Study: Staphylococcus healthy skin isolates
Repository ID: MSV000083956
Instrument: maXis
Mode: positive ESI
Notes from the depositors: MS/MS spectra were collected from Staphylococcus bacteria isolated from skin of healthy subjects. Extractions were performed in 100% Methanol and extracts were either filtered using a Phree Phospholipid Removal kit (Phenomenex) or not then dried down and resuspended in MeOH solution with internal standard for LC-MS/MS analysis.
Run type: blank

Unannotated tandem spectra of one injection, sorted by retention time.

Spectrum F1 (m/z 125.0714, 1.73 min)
MZ: 84.9612; 115.9612; 119.0017; 125.0719
Rel. Int.: 100; 23; 16; 100

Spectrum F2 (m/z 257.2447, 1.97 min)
MZ: 116.1063; 143.1137; 165.1463; 188.0417; 197.1264; 198.1179; 250.9443; 257.2434
Rel. Int.: 20; 22; 19; 5; 82; 16; 4; 100

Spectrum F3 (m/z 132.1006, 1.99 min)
MZ: 86.1002; 132.1011
Rel. Int.: 27; 100

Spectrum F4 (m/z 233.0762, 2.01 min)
MZ: 106.0858; 129.9492; 136.9326; 166.9866; 186.8997; 193.9374; 196.9886; 208.9329; 211.9429; 233.0772
Rel. Int.: 15; 6; 15; 11; 19; 12; 14; 15; 13; 100

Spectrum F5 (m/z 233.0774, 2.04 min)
MZ: 95.0834; 164.9805; 179.1060; 209.9576; 215.0667; 226.9593; 233.0762
Rel. Int.: 13; 12; 9; 8; 5; 6; 100

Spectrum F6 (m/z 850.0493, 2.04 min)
MZ: 248.9167; 328.9708; 364.8322; 424.7929; 675.9719; 682.9460; 807.9968; 808.8719; 809.0067; 850.0392
Rel. Int.: 16; 15; 16; 16; 42; 16; 100; 16; 28; 39

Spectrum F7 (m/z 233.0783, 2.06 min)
MZ: 79.8800; 131.9771; 184.0432; 197.1177; 204.9898; 211.9196; 233.0796
Rel. Int.: 5; 16; 9; 3; 20; 11; 100

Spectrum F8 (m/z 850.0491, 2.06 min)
MZ: 227.9269; 233.0547; 346.1305; 354.7692; 462.0997; 675.9896; 807.9886; 808.0703; 809.0112; 850.0483
Rel. Int.: 14; 11; 12; 10; 11; 11; 100; 16; 24; 28

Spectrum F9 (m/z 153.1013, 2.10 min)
MZ: 108.0574; 112.7558; 144.9879
Rel. Int.: 96; 37; 100

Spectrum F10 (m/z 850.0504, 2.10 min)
MZ: 220.1162; 245.9367; 251.0553; 297.9709; 543.9270; 563.9733; 675.9617; 807.9965; 808.9932; 850.0472
Rel. Int.: 7; 7; 9; 7; 7; 10; 8; 100; 23; 31

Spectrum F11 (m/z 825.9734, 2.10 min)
MZ: 220.1094; 236.8790; 321.9406; 336.9001; 337.0812; 339.9046; 471.9308; 693.9131; 693.9591; 825.9702
Rel. Int.: 12; 18; 14; 15; 14; 13; 12; 12; 32; 100

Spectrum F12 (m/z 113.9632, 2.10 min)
MZ: 113.0226; 114.0855
Rel. Int.: 57; 100
